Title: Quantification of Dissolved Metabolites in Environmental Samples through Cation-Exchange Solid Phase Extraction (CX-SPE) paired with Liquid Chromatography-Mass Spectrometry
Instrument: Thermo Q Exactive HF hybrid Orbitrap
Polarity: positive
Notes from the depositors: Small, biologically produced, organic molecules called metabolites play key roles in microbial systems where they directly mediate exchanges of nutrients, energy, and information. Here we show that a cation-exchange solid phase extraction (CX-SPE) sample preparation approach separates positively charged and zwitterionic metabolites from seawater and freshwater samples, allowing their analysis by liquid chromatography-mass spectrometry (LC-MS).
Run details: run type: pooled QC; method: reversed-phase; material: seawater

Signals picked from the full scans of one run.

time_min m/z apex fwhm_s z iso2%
12.21 95.050 1.2e5 1 - -
12.21 520.313 6.8e4 6 1 -
12.22 505.390 6.0e4 4 2 -
12.23 384.326 1.1e5 3 1 -
12.24 271.275 2.7e5 3 1 -
12.24 427.369 1.4e5 3 1 -
12.24 423.244 1.0e5 3 1 -
12.24 428.199 7.4e4 3 1 -
12.24 483.377 6.0e4 3 2 -
12.24 101.980 6.0e4 7 - -
12.25 263.612 9.1e4 3 2 -
12.25 481.416 6.5e4 2 1 -
12.25 505.322 5.8e4 4 - -
12.25 102.028 1.3e5 10 - -
12.25 124.041 1.1e5 5 - -
12.25 122.539 7.9e4 10 - -
12.25 445.320 6.3e4 3 - -
12.27 188.564 2.2e5 7 - -
12.27 479.096 2.8e5 5 1 14
12.27 181.015 8.7e4 5 - -
12.29 91.030 1.7e5 18 - -
12.29 95.050 1.2e5 7 - -
12.29 181.015 8.5e4 2 - -
12.30 123.551 1.5e5 157 - -
12.31 111.021 4.2e5 4 - -
12.31 124.042 8.4e4 8 - -
12.32 103.034 6.0e4 7 - -
12.35 94.546 1.3e5 3 - -
12.35 181.015 8.1e4 4 - -
12.35 372.145 5.5e4 2 - -
12.36 102.027 9.3e4 7 - -
12.37 94.546 1.3e5 5 - -
12.38 188.564 2.2e5 19 - -
12.38 102.092 1.2e5 9 - -
12.39 95.050 1.4e5 11 - -
12.40 91.030 1.6e5 7 - -
12.41 181.015 8.4e4 4 - -
12.42 102.092 1.4e5 3 - -
12.42 108.023 5.6e4 26 - -
12.45 102.092 1.2e5 4 - -
12.45 124.041 9.1e4 3 - -
12.45 181.014 9.0e4 2 - -
12.47 102.027 9.2e4 3 - -
12.47 94.546 1.4e5 4 - -
12.48 462.343 9.6e4 3 1 -
12.48 200.008 2.8e5 451 - -
12.48 122.556 7.7e4 12 - -
12.48 467.299 6.1e4 4 - -
12.49 334.311 9.0e4 4 - -
12.49 554.177 5.0e5 3 1 24
12.50 371.102 1.4e5 3 - -
12.50 236.172 9.6e4 4 - -
12.51 124.041 8.9e4 8 - -
12.53 126.542 8.0e4 58 - -
12.54 91.030 1.7e5 4 - -
12.54 102.092 1.3e5 6 - -
12.54 326.840 6.5e4 120 - -
12.55 552.448 6.7e4 3 - -
12.56 408.309 9.8e4 3 - -
12.56 229.199 6.3e4 5 - -
12.56 173.133 6.2e4 3 - -
12.56 226.180 2.6e5 3 1 -
12.56 431.385 2.0e5 3 1 -
12.56 405.279 1.6e5 3 1 -
12.57 209.154 1.3e5 3 - -
12.57 181.015 1.0e5 7 - -
12.59 384.326 4.0e5 4 1 -
12.59 298.311 1.4e5 5 - -
12.59 94.546 1.2e5 5 - -
12.60 110.522 4.1e5 395 - -
12.60 91.030 1.7e5 10 - -
12.61 122.539 6.8e4 6 - -
12.61 508.422 1.3e5 3 1 -
12.62 476.322 7.9e4 4 - -
12.63 181.014 9.4e4 5 - -
12.64 324.326 7.2e4 8 - -
12.65 297.279 7.6e4 3 - -
12.66 209.573 7.4e4 6 - -
12.66 319.054 4.3e5 7 1 -
12.66 278.027 3.6e5 7 1 -
12.66 391.284 2.4e5 3 1 -
12.66 180.073 2.2e5 5 - -
12.66 339.069 2.2e5 8 1 -
12.66 196.048 2.1e5 6 2 -
12.66 95.050 1.9e5 12 - -
12.66 274.090 1.9e5 2 2 -
12.66 199.181 1.8e5 5 - -
12.66 370.067 1.7e5 5 - -
12.66 167.549 1.5e5 10 - -
12.66 216.097 1.4e5 41 - -
12.66 380.095 1.3e5 6 - -
12.66 163.133 1.1e5 8 - -
12.66 124.041 8.6e4 6 - -
12.66 144.138 8.3e4 17 - -
12.66 186.185 7.7e4 7 - -
12.66 185.115 7.3e4 5 - -
12.66 142.004 6.6e4 4 - -
12.66 372.064 6.3e4 3 - -
12.67 339.345 2.5e5 16 - -
12.67 189.060 1.7e5 7 - -
12.67 228.232 1.4e5 3 - -
12.67 390.322 1.1e5 3 1 -
12.67 199.054 9.7e4 13 - -
12.67 190.058 6.8e4 4 - -
12.67 182.027 6.5e4 14 - -
12.67 373.295 5.7e4 3 - -
12.67 283.263 1.1e5 4 - -
12.68 123.547 6.9e4 13 - -
12.68 223.033 6.8e4 21 - -
12.69 226.180 3.0e5 4 1 -
12.69 464.395 2.6e5 3 1 -
12.69 431.385 2.2e5 4 1 -
12.69 102.092 1.8e5 5 - -
12.69 209.154 1.5e5 4 - -
12.69 94.546 1.4e5 9 - -
12.69 408.309 1.3e5 4 - -
12.69 122.556 8.4e4 15 - -
12.69 244.191 3.6e5 3 1 -
12.69 198.185 8.9e4 3 - -
12.69 250.178 7.5e4 6 - -
12.69 173.133 6.5e4 4 - -
12.69 208.170 5.5e4 4 - -
12.70 384.348 1.6e5 3 1 -
12.71 124.041 8.1e4 4 - -
12.72 209.077 1.8e5 3 - -
12.72 181.014 9.8e4 3 - -
12.72 410.363 9.7e4 3 - -
12.74 326.378 1.1e5 8 - -
12.74 181.014 1.0e5 3 - -
12.74 288.039 7.9e4 298 - -
12.75 95.050 1.5e5 6 - -
12.75 193.974 8.5e4 296 - -
12.77 420.369 2.9e5 3 1 -
12.77 534.437 9.4e4 3 - -
12.78 130.533 2.4e5 211 - -
12.79 124.042 9.4e4 6 - -
12.79 324.326 9.4e4 4 - -
12.79 101.980 6.0e4 2 - -
12.79 214.110 7.1e4 4 - -
12.80 102.028 1.6e5 19 - -
12.80 122.539 1.1e5 8 - -
12.82 188.563 2.7e5 2 - -
12.82 209.077 1.4e5 18 - -
12.83 91.030 1.8e5 6 - -
12.83 490.411 1.6e5 3 1 -
12.84 378.222 1.3e5 4 1 -
12.85 386.342 3.3e5 4 1 -
12.86 181.014 1.1e5 5 - -
12.86 122.539 7.6e4 12 - -
12.86 326.342 5.6e4 3 - -
12.86 124.041 9.2e4 7 - -
12.87 326.378 1.7e5 4 1 -
12.88 362.342 5.6e4 8 - -
12.89 421.293 2.6e5 4 - -
12.89 416.337 1.2e5 4 1 -
12.89 371.316 9.7e4 3 - -
12.90 188.563 2.4e5 2 - -
12.90 181.014 1.0e5 3 - -
12.90 102.028 1.1e5 12 - -
12.91 91.030 1.9e5 5 - -
12.91 422.296 6.9e4 5 - -
12.91 446.384 1.7e5 3 1 -
12.91 223.033 6.1e4 14 - -
12.92 102.041 1.2e5 53 - -
12.93 188.564 2.4e5 4 - -
12.94 102.092 1.4e5 4 - -
12.95 382.347 5.5e4 23 - -
12.96 224.012 1.2e5 239 - -
12.96 181.014 9.8e4 3 - -
12.96 124.041 7.2e4 3 - -
12.97 91.030 1.7e5 5 - -
12.99 188.563 2.0e5 2 - -
13.01 181.014 1.2e5 6 - -
13.02 510.280 3.0e5 3 1 10
13.02 205.017 1.9e5 197 - -
13.02 555.338 1.1e5 3 1 -
13.02 527.306 8.2e4 3 1 -
13.03 94.546 1.5e5 13 - -
13.03 102.092 1.4e5 4 - -
13.04 360.324 1.5e5 3 1 -
13.04 113.036 9.4e4 8 - -
13.04 453.292 9.0e4 2 - -
13.04 124.041 8.4e4 7 - -
13.05 111.541 2.9e5 8 - -
13.05 422.294 2.1e5 3 1 -
13.05 383.400 2.1e5 3 1 -
13.05 242.199 8.1e4 3 - -
13.05 303.305 7.4e4 3 - -
13.05 463.321 1.7e5 3 1 -
13.05 237.661 1.1e5 3 2 -
13.05 212.032 1.1e5 265 - -
13.05 223.033 8.1e4 8 - -
13.05 465.269 7.9e4 3 - -
13.05 270.701 7.4e4 3 - -
13.05 188.648 5.8e4 3 - -
13.05 336.737 5.6e4 3 - -
13.05 467.266 5.5e4 4 - -
13.06 143.061 4.3e5 282 - -
13.06 138.996 1.6e5 302 - -
13.06 209.077 1.2e5 22 - -
